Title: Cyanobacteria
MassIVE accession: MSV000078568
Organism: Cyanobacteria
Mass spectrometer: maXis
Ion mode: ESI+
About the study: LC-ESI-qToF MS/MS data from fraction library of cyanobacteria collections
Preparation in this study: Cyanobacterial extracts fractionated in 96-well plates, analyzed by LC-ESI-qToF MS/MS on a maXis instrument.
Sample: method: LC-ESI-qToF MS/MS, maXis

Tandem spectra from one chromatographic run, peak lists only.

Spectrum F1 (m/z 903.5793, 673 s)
838.8546:15 703.8664:14 661.2954:15 634.8794:14 607.2568:20 590.2669:14 581.2881:16 566.8961:17 456.3118:16 430.9185:32 362.9206:39 320.8585:14 226.9495:100 158.9659:21

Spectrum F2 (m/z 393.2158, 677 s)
391.2545:43 391.1916:45 391.1526:41 390.1805:43 333.1948:54 329.2394:46 329.1997:50 245.8347:60 226.9474:55 192.1801:59 186.9708:52 158.9657:100 120.9870:51

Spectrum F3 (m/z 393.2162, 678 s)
391.2809:38 391.2533:42 391.1945:84 391.1588:39 335.1620:36 325.0626:43 315.1600:46 254.8651:35 251.0508:40 236.0383:35 235.1371:53 226.9450:100 158.9597:39 149.0236:35

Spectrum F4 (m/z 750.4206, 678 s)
748.8455:11 747.8536:7 746.9659:5 746.8398:11 713.3849:7 712.3848:26 711.3745:57 710.3787:31 709.3767:100 693.3534:4 684.4387:7 562.8577:5 538.3596:5 226.9478:8

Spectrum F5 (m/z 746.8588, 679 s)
746.8494:29 744.8299:14 744.4007:9 742.6185:8 711.3804:23 710.3798:36 709.3755:100 693.3416:9 465.1003:7 429.9630:7 369.2235:7 364.2496:7 226.9501:13 200.9491:12

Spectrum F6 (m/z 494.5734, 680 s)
492.7947:18 466.1659:22 464.5173:22 455.3113:66 447.2103:19 437.2159:21 331.1591:19 294.9117:21 289.9597:24 270.3286:28 226.9501:100 226.8016:18 149.0219:20 109.0587:25

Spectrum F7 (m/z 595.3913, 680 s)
593.3080:45 592.8875:33 592.3782:35 547.2744:56 526.2744:40 525.2812:91 388.8532:37 310.3243:30 283.2647:29 268.3068:37 260.1286:29 250.8840:35 226.9516:85 158.9617:100

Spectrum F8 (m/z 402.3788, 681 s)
395.7549:19 359.8650:20 335.2137:20 328.2647:20 302.1297:21 265.9606:48 197.9700:24 188.0963:22 151.0936:38 150.0887:100 133.0844:22 132.0794:39 129.9811:24 105.0698:19

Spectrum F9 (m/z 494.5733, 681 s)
492.5177:25 492.3003:21 491.8223:21 463.7758:20 456.3206:21 455.3078:60 455.1880:30 410.1490:22 409.1282:21 396.2301:21 362.9222:21 340.7901:21 242.2827:36 226.9468:100

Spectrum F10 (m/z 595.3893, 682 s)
593.3602:32 592.4630:48 563.8437:26 551.5695:26 530.3187:31 525.2840:55 509.2670:35 362.9292:100 257.0723:26 253.8851:27 226.9516:96 188.0389:26 158.9600:26 133.0811:26

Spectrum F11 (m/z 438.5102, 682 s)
436.3030:75 419.4073:73 416.1164:71 402.7665:98 396.2743:76 388.8451:81 370.7484:75 353.3896:100 321.8672:78 313.0728:76 275.1576:70 251.8154:90 228.2401:79 185.8920:73

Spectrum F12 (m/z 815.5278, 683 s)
815.5172:100 813.5020:16 813.4519:10 798.5758:10 745.4407:11 715.4701:10 547.0176:12 540.8963:11 474.9440:15 455.3220:9 305.1960:11 300.1132:10 265.9608:14 226.9479:25

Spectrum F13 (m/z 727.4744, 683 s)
686.4374:68 685.4289:76 659.3703:44 592.4575:43 556.3529:46 474.2806:43 323.2505:54 320.8607:55 311.2864:45 280.1886:43 252.8706:55 226.9484:100 214.1520:47 133.1157:52

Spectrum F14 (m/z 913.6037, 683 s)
783.4120:91 660.3534:79 659.3610:89 632.3310:58 631.3713:50 603.3244:54 540.9737:46 431.9104:55 302.9575:48 273.2231:50 226.9500:100 193.0779:49 158.9686:50 129.9884:48

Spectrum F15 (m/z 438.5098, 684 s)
436.2349:69 423.4327:65 409.1434:65 404.3708:74 375.2889:86 371.1579:94 365.9059:74 356.1570:75 301.1790:100 291.9911:67 177.9922:72 162.0950:74 124.0871:81 107.0751:64

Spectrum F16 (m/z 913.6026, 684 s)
913.5909:100 770.8228:6 685.3934:12 660.3658:9 659.3540:13 657.3427:9 631.3383:6 515.9001:5 494.5549:9 438.4948:5 430.9211:7 347.0935:5 226.9524:8 198.9801:5

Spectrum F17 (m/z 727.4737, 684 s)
727.4641:100 725.4063:7 724.5826:6 723.4955:8 685.4441:9 592.8174:6 515.8685:6 422.9291:8 410.3157:6 331.1099:6 282.8307:7 252.8783:6 135.0010:7 109.1028:7

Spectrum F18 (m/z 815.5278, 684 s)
815.5170:100 813.5145:12 813.4662:14 609.3488:7 498.9024:11 473.1078:9 471.0883:7 320.8711:9 301.8575:7 286.8514:7 265.9659:7 226.9514:20 200.9558:12 158.9691:7

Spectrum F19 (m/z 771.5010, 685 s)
769.5295:18 767.5334:19 702.8791:18 701.4000:19 634.8767:45 566.8862:48 498.8989:92 430.9113:38 362.9267:56 301.2035:18 294.9349:23 265.9627:20 226.9484:100 158.9624:20

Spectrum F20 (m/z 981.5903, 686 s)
915.5787:17 914.5895:39 913.5887:100 646.4123:10 620.7985:10 521.8148:11 472.8969:11 396.2582:11 362.9239:18 350.1344:11 317.0965:10 265.9637:10 226.9494:22 158.9626:10

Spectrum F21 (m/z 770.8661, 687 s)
768.6205:9 702.8562:12 634.8768:18 628.4128:8 566.8897:22 566.7654:9 499.9346:12 498.9018:40 446.2974:8 430.9121:51 401.9175:9 362.9295:38 226.9492:100 158.9648:13

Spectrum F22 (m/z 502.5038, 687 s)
500.5114:57 499.2985:25 465.2855:23 459.2946:29 457.3388:28 437.2323:68 388.8442:32 320.8576:24 265.9579:48 227.9554:46 226.9508:100 221.9749:28 200.0982:22 184.8865:49

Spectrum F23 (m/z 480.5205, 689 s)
480.5135:100 477.2852:8 442.3064:12 441.2938:28 441.1455:7 439.1162:7 428.3766:7 383.4165:7 298.2092:7 284.2897:10 256.2614:25 242.2435:7 202.0259:9 149.0229:7

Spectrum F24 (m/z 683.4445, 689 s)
681.4180:94 681.3975:100 680.4529:60 679.4726:50 614.3345:73 613.3497:89 587.4102:45 567.7283:47 433.2512:46 430.9096:66 379.2617:48 354.3065:53 266.9917:45 249.1441:45

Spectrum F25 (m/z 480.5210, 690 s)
478.4202:39 442.2973:52 441.2968:100 418.8287:39 413.2615:44 395.2289:40 393.2136:37 363.1842:36 284.2896:57 257.2632:40 256.2648:73 228.2290:87 217.7875:37 116.1115:38

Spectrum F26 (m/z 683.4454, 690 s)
681.4395:54 613.3373:100 551.7991:59 429.0839:76 400.9779:77 360.0164:57 343.0170:94 341.0159:87 299.0624:58 296.1885:56 268.0042:57 226.9470:84 221.0807:79 214.1112:53

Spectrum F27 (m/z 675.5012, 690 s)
672.9169:52 671.3890:46 657.4810:60 589.4597:77 588.4567:100 469.9287:42 436.2709:55 430.9099:42 417.2724:58 379.9406:42 376.2679:42 265.9642:42 226.9495:73 171.0612:45

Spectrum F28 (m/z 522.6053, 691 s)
520.5782:16 520.3414:12 519.8248:9 519.3771:12 485.2815:8 481.5163:18 480.5129:100 456.3151:10 455.3167:7 416.2346:8 388.8456:8 320.8586:12 270.3123:10 184.8899:9

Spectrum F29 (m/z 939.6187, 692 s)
935.8090:20 770.8461:21 683.3668:21 660.4019:18 660.3526:20 659.3633:63 634.8694:34 566.9006:19 522.5984:66 503.2429:26 497.8646:18 314.2893:18 265.9755:18 226.9502:100

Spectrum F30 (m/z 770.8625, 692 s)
770.8514:17 767.7991:17 767.5345:14 702.8715:24 634.8773:28 539.1935:16 498.9043:28 488.7893:13 469.9278:19 431.9316:16 430.9092:22 362.9277:20 226.9509:100 158.9679:17

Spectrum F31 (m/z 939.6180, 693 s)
937.5419:30 936.7535:28 777.5613:27 774.9182:28 683.3629:48 671.3940:27 660.3637:30 659.3607:99 504.2460:36 455.4904:37 362.9343:41 347.0919:32 226.9521:100 158.9603:39

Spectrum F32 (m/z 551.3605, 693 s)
551.3539:100 549.5906:8 549.3380:16 548.3621:7 483.2883:6 482.2638:9 481.2548:38 471.2386:6 455.3163:6 312.2143:6 280.2387:7 243.1182:7 158.9621:11 149.1349:7

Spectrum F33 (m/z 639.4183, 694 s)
637.4164:100 637.3792:35 636.4093:30 605.7902:30 569.3153:92 563.3124:32 455.7786:28 437.1374:30 431.9114:34 430.9123:35 364.9362:45 363.9216:34 310.3123:30 265.9589:56

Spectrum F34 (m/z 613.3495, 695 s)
613.3457:100 611.4044:12 610.6741:13 610.4041:16 609.5104:11 532.7279:10 506.5766:12 445.2222:10 381.4353:13 320.8820:10 283.2611:10 252.8774:10 136.1105:10 104.9843:10

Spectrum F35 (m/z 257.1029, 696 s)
255.1821:55 255.1517:45 255.1199:97 255.0622:58 239.1464:49 190.8990:56 189.0528:60 133.0834:56 120.9934:100 107.9641:56

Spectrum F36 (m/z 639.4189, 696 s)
637.4234:48 636.4354:55 571.3091:44 569.3144:100 469.9319:46 379.1868:57 311.3176:52 273.1865:46 265.9742:80 231.0204:46 229.9629:45 226.9555:46 218.1017:44 171.0662:64

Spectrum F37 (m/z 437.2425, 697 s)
435.2096:75 435.1501:49 367.2342:52 367.1846:56 363.1266:50 343.3408:50 300.9682:53 252.8750:100 232.9725:55 184.8809:77 158.9563:47 149.0188:78 128.9667:50 98.9833:54

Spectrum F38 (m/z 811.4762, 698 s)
809.6246:38 809.5224:30 809.4313:44 634.8605:32 584.2444:34 583.2535:100 556.2176:42 555.2118:42 401.9383:40 375.2642:28 362.9332:30 329.0402:28 226.9503:64 113.1473:31

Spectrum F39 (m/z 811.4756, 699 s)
809.5678:29 809.4512:31 584.2574:33 583.2501:100 557.2387:23 555.2227:63 430.9248:20 300.9101:19 294.9396:17 273.1743:38 270.9872:39 265.9665:24 226.9499:56 158.9618:17

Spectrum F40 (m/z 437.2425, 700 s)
435.3377:78 435.2889:52 435.2236:86 434.2791:58 352.3090:46 320.8621:73 301.1762:51 243.2918:52 226.9548:45 214.2538:100 184.8852:83 183.0698:54 172.1144:52 149.0206:49

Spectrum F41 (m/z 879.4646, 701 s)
876.5381:35 875.5421:23 814.4470:16 813.4682:25 812.4659:54 811.4583:100 583.2383:31 555.2193:17 534.2544:17 504.2515:38 493.2155:21 492.2107:34 452.2181:19 226.9470:18

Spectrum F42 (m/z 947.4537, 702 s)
903.4089:12 901.4532:14 901.4220:10 879.4425:18 814.4587:14 813.4647:12 812.4614:39 811.4583:100 673.8843:16 503.2411:14 430.8994:10 265.9602:18 250.9498:11 226.9515:12

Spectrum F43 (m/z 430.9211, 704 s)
429.3127:22 429.1653:14 428.2918:12 428.2211:8 415.2313:19 396.4539:8 387.0315:10 316.1561:8 226.9491:100 213.0075:9 197.9717:8 158.9643:9 149.0208:8 129.9807:10

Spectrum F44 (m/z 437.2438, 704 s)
435.3018:68 434.2631:68 424.0763:61 367.1906:65 339.1553:87 308.9571:100 300.9841:65 294.8147:97 290.1312:84 242.2778:82 216.9176:71 208.0980:85 184.8886:87 144.0400:65

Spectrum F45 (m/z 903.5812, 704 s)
885.5615:58 853.5052:32 770.8347:29 721.4776:27 625.2676:33 608.2615:34 607.2456:55 556.8751:26 508.6027:28 430.9022:30 362.9265:36 350.2142:25 243.9333:25 226.9476:100

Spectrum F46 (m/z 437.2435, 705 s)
435.6794:69 435.2932:72 435.2573:100 434.7577:67 434.2781:84 394.3917:72 379.2012:73 371.2249:83 319.2137:78 301.1151:77 266.9640:80 242.2792:86 203.1322:75 193.0543:80

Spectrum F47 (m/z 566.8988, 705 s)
565.3568:23 564.6044:19 563.8594:13 523.5587:12 522.5528:17 431.9113:12 430.9084:43 399.2643:11 363.9318:13 362.9215:100 294.9347:23 265.9674:19 226.9487:96 158.9620:24

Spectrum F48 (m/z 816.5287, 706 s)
814.4610:63 813.4597:100 812.4598:88 811.4505:21 748.5740:15 618.3966:16 585.2433:34 584.2485:30 583.2426:21 556.2164:29 415.2085:14 226.9491:23 158.9626:16 122.0920:14

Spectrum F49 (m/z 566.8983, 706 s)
565.3660:25 564.6330:19 564.5891:27 564.3511:19 498.9157:31 430.9109:56 362.9670:20 362.9238:93 294.9370:26 282.3100:49 265.9580:18 226.9481:100 158.9593:33 156.9861:18

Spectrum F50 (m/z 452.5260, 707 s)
450.4989:69 450.2100:77 449.1842:77 413.2600:60 332.1049:58 318.7992:88 315.1531:71 265.9547:77 254.2810:66 226.9543:100 218.9811:58 185.8861:60 95.0490:85 87.9361:65

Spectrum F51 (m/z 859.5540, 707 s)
857.7408:95 759.5483:72 652.4617:48 605.2258:75 586.2471:46 583.2335:74 563.2216:53 447.9089:48 441.2900:100 439.4825:49 379.1990:49 266.9716:47 228.9496:58 226.9512:67

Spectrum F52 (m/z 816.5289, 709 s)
816.5176:36 814.8994:10 814.4607:37 813.4661:64 812.4645:100 779.4729:9 584.2532:15 583.2421:24 557.2217:23 556.2159:10 555.2141:9 422.3061:8 323.0644:11 150.1265:16

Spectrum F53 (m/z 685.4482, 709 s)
683.5553:5 683.5154:9 683.4329:100 682.5524:8 682.4065:7 664.4564:7 625.5812:5 620.4081:5 533.6549:5 362.9213:7 280.2709:5 265.9629:4 265.2604:5 226.9466:9

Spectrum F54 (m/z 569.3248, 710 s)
567.3091:36 566.6384:23 522.5577:28 520.5774:31 509.1341:28 430.9069:100 362.9178:34 295.9512:21 226.9501:58 187.0519:22 162.9897:23 158.9787:29 158.9588:56 142.1667:25

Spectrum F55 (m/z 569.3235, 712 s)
566.3391:23 522.5577:21 485.2248:15 464.5164:15 430.9094:37 399.2219:16 395.1206:17 362.9215:77 294.9418:18 292.2274:22 265.9613:28 254.2839:31 226.9499:100 158.9607:30

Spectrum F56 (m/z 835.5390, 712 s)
771.4785:5 702.8729:4 613.4742:5 583.2523:7 581.2380:5 566.8871:5 430.9174:5 362.9225:6 226.9507:14 175.0805:5 174.1263:6 174.0805:11 173.0772:100 158.9650:5

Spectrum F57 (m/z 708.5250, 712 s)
665.6258:8 664.6221:52 663.6194:100 608.5439:6 607.5407:12 552.4681:10 551.4655:30 496.3917:19 495.3882:58 440.3145:6 439.3112:12

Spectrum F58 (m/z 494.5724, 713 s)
492.9192:32 491.4209:60 491.3701:34 491.2721:44 463.3936:41 455.4299:39 427.2812:30 363.0225:100 295.0126:34 288.9959:36 258.1558:38 256.3242:36 242.3071:34 227.0079:74

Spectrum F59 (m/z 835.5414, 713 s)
773.7089:3 771.6707:5 703.0383:5 685.6005:4 584.3837:4 581.3833:6 567.0338:5 431.0189:7 227.0074:14 174.1704:5 174.1249:10 173.1195:100 171.1376:6 96.9531:4

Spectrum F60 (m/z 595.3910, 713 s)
593.5329:100 593.0238:46 547.6844:42 547.4075:43 525.4174:99 503.2520:40 471.4030:38 445.3249:45 431.0130:60 388.9443:46 259.1770:44 227.0112:89 207.1558:42 187.1725:37

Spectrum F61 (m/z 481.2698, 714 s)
478.5378:31 462.7359:35 444.5216:33 441.5124:100 439.3748:34 411.2869:30 406.3922:34 379.4364:30 369.6621:38 346.1121:30 271.2475:31 245.1748:39 243.2367:32 156.8132:40

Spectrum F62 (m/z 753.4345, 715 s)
750.8849:10 709.7429:8 690.8931:10 688.7932:10 687.7890:22 686.7800:32 685.7763:100 684.7880:11 683.7830:8 608.7189:8 567.1640:11 295.2891:7 215.2336:8 94.1105:40

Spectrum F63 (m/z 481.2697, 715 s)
479.5194:67 463.7304:47 442.5099:52 441.5186:100 378.7929:71 312.3455:57 271.1158:59 245.2023:55 243.2423:56 197.1758:55 156.1524:69

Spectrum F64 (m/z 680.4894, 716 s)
678.8392:11 678.7975:8 665.8006:15 664.7952:66 663.7896:100 608.7067:10 607.6974:16 552.6133:18 551.6089:30 496.5195:14 495.5184:91 440.4243:13 439.4234:42 383.3404:10

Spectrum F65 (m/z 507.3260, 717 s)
505.4412:80 504.9493:31 504.4171:45 503.4743:39 475.0566:38 441.4070:45 438.3405:26 437.3500:100 371.0347:26 362.2041:29 256.3218:51 177.1486:28 165.0587:30 158.9983:25

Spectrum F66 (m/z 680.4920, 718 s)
678.6776:15 677.6543:12 665.6293:25 664.6245:48 663.6180:100 614.4963:16 607.5449:14 552.4730:28 551.4692:44 496.3914:31 495.3897:59 439.3128:40 227.0047:22 130.0199:12

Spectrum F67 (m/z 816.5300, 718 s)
814.6779:44 813.6720:100 812.6719:91 686.6058:20 685.6039:21 585.3973:42 584.3955:24 583.3907:29 557.3435:15 363.0129:15 271.1417:16 227.0073:21 152.1390:18 150.1651:38

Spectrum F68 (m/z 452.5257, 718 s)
450.2857:48 450.2509:100 413.2787:49 393.2237:69 392.2472:49 382.2523:56 367.1395:50 363.7950:49 326.8782:49 258.2739:63 242.2778:54 228.2685:54 197.9786:52 124.0912:50

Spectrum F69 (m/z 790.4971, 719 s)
788.8906:33 788.6491:29 727.4570:26 564.4637:40 563.4642:100 551.2460:29 515.8987:24 362.9309:33 355.2401:26 341.0550:30 265.9633:31 226.9446:63 161.0169:24 130.1563:42

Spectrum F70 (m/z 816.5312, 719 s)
814.6171:25 814.4631:100 813.4653:95 812.4622:81 811.4546:20 758.4952:22 749.5270:22 584.2600:32 556.2308:39 460.3154:23 329.0280:25 226.9485:23 202.9550:22 150.1268:24

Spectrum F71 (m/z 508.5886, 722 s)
506.3338:62 467.5008:69 442.3095:65 441.2386:89 425.2816:75 419.2369:58 413.1748:62 287.1446:59 227.1233:70 226.9509:100 218.0788:72 214.1174:68 155.0626:76 129.9841:61

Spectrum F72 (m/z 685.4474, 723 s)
683.9066:6 683.4337:100 682.5696:9 611.3298:6 519.8173:7 451.1896:7 444.0901:10 412.4184:7 303.1380:6 265.9664:6 226.9508:13 222.0794:6 216.0993:7 132.9873:6

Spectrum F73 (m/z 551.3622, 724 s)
551.3564:100 549.3683:9 549.2906:12 548.3500:8 508.5529:9 503.5340:7 482.2621:11 481.2608:20 477.2767:8 403.8423:7 350.9735:7 333.2280:8 298.3474:7 226.9536:11

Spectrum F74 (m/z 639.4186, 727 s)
637.3982:75 636.4344:52 636.3820:37 570.3172:50 569.3082:100 538.0856:35 431.9195:38 387.1407:35 290.1915:35 282.3055:39 265.9629:49 227.1414:35 226.9507:64 108.0809:65

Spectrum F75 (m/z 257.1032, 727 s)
255.1763:52 255.1515:100 255.1177:60 255.0859:44 247.2855:44 207.1736:56 204.0373:49 189.0809:66 120.9829:51 71.0042:56

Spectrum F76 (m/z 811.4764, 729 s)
809.4337:6 585.2457:17 584.2562:20 583.2522:100 557.2253:9 556.2198:14 555.2200:68 537.9094:7 401.9386:6 329.0311:18 301.2125:12 273.1852:6 270.9835:10 226.9483:8

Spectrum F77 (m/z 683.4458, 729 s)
683.4357:100 680.2421:6 665.4668:6 643.4213:6 615.3568:6 613.3420:11 528.1179:6 465.2012:7 439.2074:8 378.1355:6 350.0903:6 298.3061:6 140.0350:8 125.9339:6

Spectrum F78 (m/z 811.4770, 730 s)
585.2553:11 584.2595:37 583.2499:100 556.2219:22 555.2174:83 537.9106:10 481.3112:7 469.9185:10 329.0251:17 270.9843:14 265.9568:12 230.9877:10 151.1318:7 135.0027:7

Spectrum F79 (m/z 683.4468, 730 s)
680.4190:27 664.4702:50 646.9122:31 618.4083:33 613.3351:100 601.5204:34 548.1807:31 533.2051:27 525.2886:28 469.9291:28 329.0834:37 294.9390:34 226.9534:47 150.1278:28

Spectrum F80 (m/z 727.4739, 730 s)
725.4493:24 714.4839:20 707.4047:22 686.4366:75 685.4311:100 657.3597:24 641.4012:20 628.5075:20 479.0332:22 311.0364:21 226.9538:27 187.1256:22 156.1046:21 122.0961:90

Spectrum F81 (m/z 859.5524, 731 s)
773.3268:41 727.4455:53 566.9122:50 498.8937:75 441.3636:39 441.2930:100 431.9177:39 379.9127:54 373.9851:41 257.0981:54 245.0921:44 227.9510:41 217.1062:46 175.8101:47

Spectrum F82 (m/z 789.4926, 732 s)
787.7451:12 785.5016:15 727.4575:12 704.0582:14 634.8756:12 565.4617:15 564.4640:29 563.4610:100 354.2695:23 325.2343:20 282.3176:12 226.9488:12 212.9835:15 129.9811:13

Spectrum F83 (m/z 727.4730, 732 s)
725.4881:23 688.4470:34 687.4405:34 686.4398:100 685.4316:92 658.3518:27 657.3717:29 561.2825:23 550.4760:24 353.7931:23 349.1752:27 338.1460:24 125.1063:26 122.0958:29

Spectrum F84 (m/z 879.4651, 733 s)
815.4969:8 814.4871:9 813.4575:24 812.4655:41 811.4590:100 741.8672:6 673.9016:6 605.9003:8 584.2534:11 583.2498:15 555.2253:10 270.9847:8 226.9469:9 217.1002:12

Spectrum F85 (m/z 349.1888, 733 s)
347.2427:100 347.1573:98 345.9163:58 281.9701:56 266.9656:62 213.0086:67 212.0192:62 146.0711:81 129.9859:56 107.0726:66

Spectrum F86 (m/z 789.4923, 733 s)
787.6368:19 786.9749:15 786.6121:17 661.7122:17 583.8766:14 564.4625:59 563.4616:100 353.2637:18 325.2376:15 296.1985:15 294.9370:15 243.1674:16 226.9529:39 219.2171:16

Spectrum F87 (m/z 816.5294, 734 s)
814.5210:11 814.4619:33 813.6721:9 813.4645:43 812.4634:100 584.2614:14 583.2546:10 557.2260:12 556.2234:12 555.2486:10 555.2123:12 508.4618:8 251.0860:9 226.9505:14

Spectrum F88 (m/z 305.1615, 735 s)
303.1408:100 303.1032:89 240.1510:46 239.0881:54 236.9016:42

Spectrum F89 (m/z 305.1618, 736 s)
303.1893:51 303.1433:96 303.1040:100 227.1976:73 197.9728:61 109.0609:56

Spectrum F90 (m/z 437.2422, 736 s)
435.2873:100 435.2039:49 434.3123:78 434.2573:47 404.2413:69 396.4204:85 343.6768:61 320.8667:66 302.1574:69 252.8843:66 209.1830:63

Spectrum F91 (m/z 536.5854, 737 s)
536.5793:100 534.5592:20 534.3255:9 492.5457:11 470.7887:8 458.9666:7 447.7875:7 404.2733:7 284.2904:17 265.9572:29 245.1173:7 217.1094:7 197.9756:9 166.0817:8
